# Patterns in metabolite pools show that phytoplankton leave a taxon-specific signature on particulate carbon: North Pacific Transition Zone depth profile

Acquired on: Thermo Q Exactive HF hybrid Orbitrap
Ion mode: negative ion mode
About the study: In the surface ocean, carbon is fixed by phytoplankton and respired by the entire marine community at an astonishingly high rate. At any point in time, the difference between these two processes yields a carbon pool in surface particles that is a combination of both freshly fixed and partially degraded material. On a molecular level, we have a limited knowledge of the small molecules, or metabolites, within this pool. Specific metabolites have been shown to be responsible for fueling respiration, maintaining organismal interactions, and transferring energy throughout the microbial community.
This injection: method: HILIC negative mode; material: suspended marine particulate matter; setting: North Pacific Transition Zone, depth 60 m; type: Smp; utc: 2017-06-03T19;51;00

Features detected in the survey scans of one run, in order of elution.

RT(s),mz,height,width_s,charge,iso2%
668,199.805,8.2e4,5,-,-
668,199.964,5.3e4,6,-,-
669,152.947,3.9e5,21,-,-
669,116.906,1.6e5,63,-,-
669,79.956,1.1e5,10,-,-
669,82.953,7.2e4,5,-,-
670,142.916,3.8e5,30,-,-
670,170.833,1.6e5,9,-,-
670,110.934,1.2e5,7,-,-
670,168.836,1.2e5,13,-,-
670,172.830,7.8e4,14,-,-
671,108.937,2.3e5,54,-,-
671,95.957,1.7e5,12,-,-
671,292.073,1.3e5,8,-,-
671,242.080,9.0e4,11,-,-
671,294.070,6.1e4,6,-,-
672,60.870,3.3e5,5,-,-
672,60.948,2.0e5,10,-,-
672,122.951,1.8e5,35,-,-
672,115.003,1.3e5,15,-,-
672,96.723,7.7e4,8,-,-
673,128.032,3.3e5,11,-,-
673,176.817,2.3e5,32,-,-
673,208.941,1.3e5,23,-,-
673,96.986,7.9e4,15,-,-
673,138.019,6.8e4,10,-,-
674,100.970,1.8e5,57,-,-
674,61.036,1.6e5,8,-,-
675,128.891,4.4e5,7,-,-
675,257.939,1.1e5,43,-,-
675,184.007,9.2e4,41,-,-
675,158.008,6.5e4,12,-,-
675,100.984,6.2e4,8,-,-
676,93.960,4.2e5,99,-,-
676,61.005,1.1e5,7,-,-
676,156.000,8.3e4,33,-,-
676,102.988,3.5e5,13,-,-
676,157.015,9.5e4,15,-,-
676,214.833,5.6e4,6,-,-
677,140.919,3.9e5,37,-,-
677,60.957,1.4e5,7,-,-
677,61.003,1.4e5,22,-,-
677,168.924,4.5e4,6,-,-
678,154.944,8.9e4,20,-,-
679,96.953,2.2e5,36,-,-
679,227.546,1.2e5,24,-,-
679,160.896,7.0e4,7,-,-
679,153.948,7.0e4,15,-,-
680,132.056,4.3e5,5,-,-
680,145.051,3.4e5,10,-,-
680,150.067,1.1e5,12,-,-
680,186.078,1.0e5,14,-,-
680,61.009,1.0e5,19,-,-
680,160.979,7.7e4,17,-,-
682,178.815,2.9e5,32,-,-
682,180.813,1.6e5,25,-,-
683,107.024,8.0e4,8,-,-
683,95.979,7.4e4,15,-,-
683,173.046,6.4e4,10,-,-
683,187.062,5.9e4,6,-,-
684,215.056,8.2e4,5,-,-
684,101.035,7.8e4,17,-,-
684,98.024,6.5e4,15,-,-
684,161.045,5.9e4,5,-,-
685,171.067,1.6e5,10,-,-
685,121.051,1.5e5,23,-,-
685,123.055,8.3e4,7,-,-
686,61.027,2.1e5,30,-,-
686,248.054,1.9e5,33,-,-
686,60.948,1.8e5,14,-,-
686,196.065,1.2e5,19,-,-
686,74.939,8.4e4,12,-,-
686,88.003,7.0e4,24,-,-
686,120.954,2.7e5,83,-,-
686,127.050,9.1e4,8,-,-
686,134.960,8.2e4,8,-,-
687,171.831,3.0e5,32,-,-
687,61.005,9.0e4,7,-,-
688,114.019,8.5e4,5,-,-
688,225.796,6.5e4,6,-,-
689,118.903,1.4e5,43,-,-
690,138.019,7.8e4,7,-,-
690,153.948,7.3e4,6,-,-
690,94.924,7.0e4,13,-,-
691,61.001,4.6e5,24,-,-
691,210.938,1.1e5,26,-,-
691,350.868,9.8e4,25,-,-
692,131.045,1.2e5,13,-,-
692,170.996,1.2e5,78,-,-
693,168.050,9.0e4,20,-,-
694,96.986,7.8e4,21,-,-
695,60.974,1.3e5,25,-,-
695,173.828,1.1e5,25,-,-
696,60.870,4.4e5,10,-,-
696,433.076,1.1e5,6,-,-
696,72.992,1.1e5,25,-,-
696,243.000,7.8e4,6,-,-
697,435.075,9.1e4,5,-,-
697,97.215,7.5e4,15,-,-
697,85.028,6.9e4,9,-,-
698,352.146,3.3e5,9,-,-
698,194.997,2.2e5,8,-,-
698,74.961,9.5e4,17,-,-
698,167.057,8.9e4,35,-,-
699,91.029,4.3e5,4,-,-
699,145.051,4.0e5,20,-,-
699,130.040,3.2e5,4,-,-
699,118.040,3.2e5,7,-,-
699,92.024,2.7e5,21,-,-
699,60.948,2.3e5,6,-,-
699,375.119,2.3e5,8,-,-
699,134.035,2.2e5,10,-,-
699,68.013,1.4e5,6,-,-
699,150.067,1.3e5,10,-,-
699,159.067,1.0e5,9,-,-
699,124.051,7.8e4,9,-,-
699,213.784,7.6e4,4,-,-
699,187.061,4.7e4,9,-,-
700,388.123,2.2e5,9,-,-
700,411.096,1.3e5,7,-,-
700,399.155,8.1e4,7,-,-
701,101.060,1.6e5,69,-,-
701,60.980,1.5e5,25,-,-
702,95.979,1.2e5,25,-,-
702,321.050,1.1e5,7,-,-
704,61.027,2.0e5,14,-,-
704,61.009,1.5e5,18,-,-
704,143.071,5.6e4,9,-,-
705,208.941,1.3e5,26,-,-
705,268.072,1.2e5,49,-,-
706,110.934,8.0e4,10,-,-
707,227.543,1.5e5,44,-,-
708,83.024,3.9e5,10,-,-
708,156.000,8.3e4,5,-,-
708,126.903,5.5e4,13,-,-
709,82.029,1.6e5,7,-,-
710,86.024,1.0e5,50,-,-
711,85.028,1.0e5,16,-,-
712,171.138,1.0e5,20,-,-
712,225.796,8.5e4,27,-,-
713,130.040,2.1e5,10,-,-
713,227.541,1.5e5,8,-,-
713,133.051,1.5e5,8,-,-
713,159.067,1.0e5,10,-,-
714,162.893,6.3e4,15,-,-
715,61.009,1.5e5,27,-,-
715,147.029,8.6e4,8,-,-
715,134.960,6.7e4,6,-,-
716,129.019,1.8e5,9,-,-
716,60.977,8.5e4,12,-,-
716,61.017,4.3e5,11,-,-
716,103.998,8.9e4,41,-,-
717,174.889,4.4e5,9,-,-
718,153.948,6.8e4,11,-,-
720,110.934,7.6e4,24,-,-
721,74.024,1.8e5,13,-,-
721,105.045,1.2e5,8,-,-
721,214.048,9.6e4,8,-,-
721,101.035,7.4e4,9,-,-
721,111.019,6.6e4,10,-,-
722,125.034,7.4e4,5,-,-
722,226.054,6.2e4,14,-,-
723,138.019,9.6e4,10,-,-
725,158.008,1.2e5,39,-,-
726,110.035,1.0e5,7,-,-
726,216.830,5.5e4,10,-,-
726,128.891,2.4e5,9,-,-
726,116.928,2.2e5,21,-,-
726,92.927,1.9e5,9,-,-
726,96.953,1.4e5,5,-,-
726,249.971,1.2e5,92,-,-
726,257.940,1.1e5,15,-,-
726,210.938,1.1e5,12,-,-
726,166.927,9.3e4,5,-,-
726,196.064,9.2e4,10,-,-
727,61.009,1.3e5,24,-,-
727,311.897,7.1e4,7,-,-
728,61.003,2.8e5,11,-,-
730,350.868,1.2e5,37,-,-
730,61.006,1.0e5,7,-,-
730,61.037,1.0e5,8,-,-
731,103.998,6.3e4,6,-,-
732,135.982,8.7e4,7,-,-
733,346.056,2.7e5,14,-,-
734,96.953,1.4e5,5,-,-
735,61.998,1.3e5,5,-,-
735,124.051,1.2e5,35,-,-
735,123.055,1.0e5,8,-,-
736,91.029,3.0e5,17,-,-
736,131.035,2.7e5,7,-,-
736,118.040,2.6e5,5,-,-
736,120.056,2.5e5,5,-,-
736,148.051,2.4e5,6,-,-
736,163.062,2.2e5,10,-,-
736,157.050,1.8e5,12,-,-
736,133.051,1.7e5,7,-,-
736,122.035,1.2e5,10,-,-
736,137.940,8.7e4,5,-,-
737,61.027,2.4e5,12,-,-
737,227.544,1.7e5,25,-,-
738,237.125,9.7e4,28,-,-
739,60.957,1.8e5,6,-,-
739,268.072,8.4e4,28,-,-
740,61.027,2.6e5,6,-,-
740,60.974,1.3e5,43,-,-
740,60.978,1.2e5,15,-,-
741,91.039,6.1e4,8,-,-
742,170.913,7.9e4,8,-,-
743,92.024,1.3e5,10,-,-
743,162.893,8.8e4,6,-,-
744,134.981,4.2e5,57,-,-
744,317.055,4.1e5,9,-,-
744,171.139,1.3e5,24,-,-
745,225.796,8.7e4,8,-,-
745,143.071,6.4e4,4,-,-
746,61.003,2.7e5,19,-,-
746,96.953,1.3e5,7,-,-
746,244.017,8.8e4,6,-,-
746,102.055,3.6e5,8,-,-
746,203.992,1.6e5,5,-,-
746,227.545,1.4e5,9,-,-
746,128.891,9.8e4,24,-,-
746,80.974,8.8e4,9,-,-
746,168.916,7.4e4,13,-,-
747,186.026,3.6e5,8,-,-
747,124.051,1.3e5,10,-,-
747,98.024,8.9e4,19,-,-
747,114.019,7.8e4,8,-,-
747,99.019,5.1e4,10,-,-
748,60.870,3.5e5,5,-,-
748,128.034,2.7e5,9,-,-
748,375.119,2.1e5,9,-,-
748,86.024,1.0e5,5,-,-
749,391.124,2.9e5,9,-,-
749,352.147,2.9e5,10,-,-
749,388.123,1.3e5,9,-,-
750,71.013,1.9e5,15,-,-
750,60.974,1.1e5,30,-,-
750,411.097,1.0e5,8,-,-
752,64.000,1.0e5,15,-,-
753,61.036,2.3e5,53,-,-
753,138.019,8.0e4,10,-,-
753,158.008,7.8e4,14,-,-
754,96.953,1.4e5,7,-,-
754,225.796,9.6e4,7,-,-
755,74.961,1.1e5,5,-,-
755,248.054,9.5e4,10,-,-
756,151.951,1.7e5,18,-,-
756,121.051,1.7e5,12,-,-
756,60.974,1.5e5,36,-,-
756,120.056,1.1e5,5,-,-
756,85.028,9.2e4,6,-,-
756,216.830,8.7e4,10,-,-
756,61.037,1.4e5,11,-,-
756,96.953,1.2e5,5,-,-
756,134.035,1.1e5,5,-,-
756,170.996,1.0e5,10,-,-
756,136.051,8.3e4,5,-,-
758,227.540,1.8e5,19,-,-
758,170.913,9.3e4,12,-,-
760,60.957,2.9e5,34,-,-
760,283.265,2.6e5,29,-,-
760,112.998,1.4e5,70,-,-
760,168.916,9.5e4,5,-,-
762,60.948,3.6e5,15,-,-
763,60.870,4.2e5,5,-,-
763,227.544,1.7e5,5,-,-
763,96.953,1.3e5,5,-,-
764,132.029,4.3e5,8,-,-
765,103.039,3.3e5,135,-,-
765,145.051,3.2e5,13,-,-
765,131.034,1.9e5,14,-,-
765,171.067,1.6e5,4,-,-
765,61.010,1.5e5,9,-,-
765,133.051,1.2e5,12,-,-
765,311.399,1.1e5,13,-,-
765,311.898,9.6e4,14,-,-
765,248.055,7.9e4,7,-,-
766,226.054,9.4e4,31,-,-
767,96.959,3.8e5,7,-,-
768,184.007,9.8e4,71,-,-
768,351.041,8.0e4,23,-,-
768,225.796,6.4e4,7,-,-
770,132.056,4.1e5,11,-,-
770,92.024,2.7e5,6,-,-
770,68.013,2.2e5,8,-,-
770,81.045,1.4e5,16,-,-
770,137.940,9.6e4,17,-,-
771,133.984,4.4e5,72,-,-
771,216.830,7.8e4,7,-,-
772,350.868,1.4e5,33,-,-
772,129.091,1.2e5,105,-,-
774,61.027,2.6e5,7,-,-
774,206.952,7.3e4,8,-,-
775,60.979,1.5e5,12,-,-
775,61.009,1.4e5,47,-,-
778,61.005,1.7e5,23,-,-
779,61.037,1.4e5,10,-,-
779,158.008,1.0e5,13,-,-
780,61.002,3.9e5,9,-,-
780,61.027,2.4e5,16,-,-
780,64.000,1.0e5,5,-,-
780,167.057,7.9e4,20,-,-
781,145.051,3.8e5,9,-,-
781,68.013,3.1e5,13,-,-
781,134.035,2.5e5,8,-,-
781,122.035,2.0e5,10,-,-
781,123.055,1.5e5,30,-,-
781,86.024,1.4e5,32,-,-
782,227.540,1.8e5,26,-,-
783,95.957,1.5e5,29,-,-
785,96.953,1.3e5,25,-,-
785,311.898,9.5e4,22,-,-
785,91.029,3.4e5,5,-,-
785,92.024,3.1e5,4,-,-
785,82.029,2.6e5,15,-,-
785,112.985,2.3e5,7,-,-
785,136.051,2.0e5,12,-,-
785,148.051,2.0e5,16,-,-
785,105.045,1.4e5,24,-,-
785,121.051,1.3e5,17,-,-
785,95.024,1.3e5,8,-,-
785,133.051,1.0e5,8,-,-
786,60.957,2.3e5,12,-,-
786,180.812,9.6e4,6,-,-
786,312.398,8.6e4,9,-,-
787,210.938,1.2e5,10,-,-
788,85.028,1.2e5,15,-,-
790,61.010,1.7e5,35,-,-
790,130.040,1.5e5,23,-,-
791,165.019,1.5e5,16,-,-
791,114.919,1.3e5,25,-,-
792,73.028,2.4e5,28,-,-
792,140.965,1.5e5,49,-,-
792,184.007,9.1e4,10,-,-
793,77.053,2.5e5,8,-,-
793,61.037,1.1e5,9,-,-
793,96.953,1.0e5,12,-,-
793,122.951,9.0e4,7,-,-
793,102.026,7.8e4,6,-,-
794,112.998,1.1e5,31,-,-
795,61.027,2.7e5,14,-,-
795,118.903,1.5e5,79,-,-
795,158.008,9.6e4,24,-,-
795,147.029,1.8e5,23,-,-
795,88.003,1.0e5,21,-,-
797,129.091,1.2e5,23,-,-
797,100.039,8.5e4,8,-,-
798,61.017,3.9e5,19,-,-
800,61.027,2.8e5,5,-,-
800,223.798,1.8e5,101,-,-
800,98.024,9.8e4,16,-,-
801,163.062,1.3e5,10,-,-
802,221.800,1.6e5,10,-,-
802,350.868,1.4e5,22,-,-
802,206.952,7.9e4,17,-,-
803,91.021,2.4e5,85,-,-
803,86.024,1.4e5,25,-,-
803,268.072,1.2e5,25,-,-
803,137.940,1.1e5,39,-,-
803,311.399,9.7e4,5,-,-
804,127.896,3.0e5,199,-,-
804,61.007,1.8e5,35,-,-
804,226.054,9.7e4,19,-,-
804,213.074,9.1e4,19,-,-
804,310.898,8.6e4,9,-,-
804,114.019,8.6e4,11,-,-
805,156.000,1.5e5,91,-,-
805,118.040,1.2e5,29,-,-
805,208.941,1.0e5,11,-,-
805,255.923,9.5e4,9,-,-
805,103.988,8.8e4,13,-,-
805,227.541,1.8e5,34,-,-
805,138.019,1.0e5,14,-,-
805,180.813,9.8e4,10,-,-
805,104.985,9.0e4,8,-,-
806,96.953,8.2e4,9,-,-
806,167.997,7.0e4,7,-,-
807,123.055,1.1e5,26,-,-
808,60.974,1.4e5,20,-,-
808,61.011,1.4e5,11,-,-
809,60.967,3.2e5,8,-,-
809,61.027,2.5e5,12,-,-
810,216.830,8.5e4,32,-,-
811,92.024,4.4e5,5,-,-
811,145.051,4.1e5,16,-,-
811,82.040,1.6e5,18,-,-
811,101.035,1.4e5,77,-,-
811,107.024,1.4e5,15,-,-
812,184.007,9.7e4,6,-,-
812,115.003,8.4e4,12,-,-
813,311.399,1.1e5,9,-,-
815,165.019,1.2e5,14,-,-
815,143.070,1.0e5,5,-,-
815,61.003,2.9e5,10,-,-
815,135.944,2.6e5,114,-,-
815,151.950,1.3e5,20,-,-
815,311.898,1.3e5,4,-,-
815,350.868,1.1e5,15,-,-
817,114.919,9.7e4,9,-,-
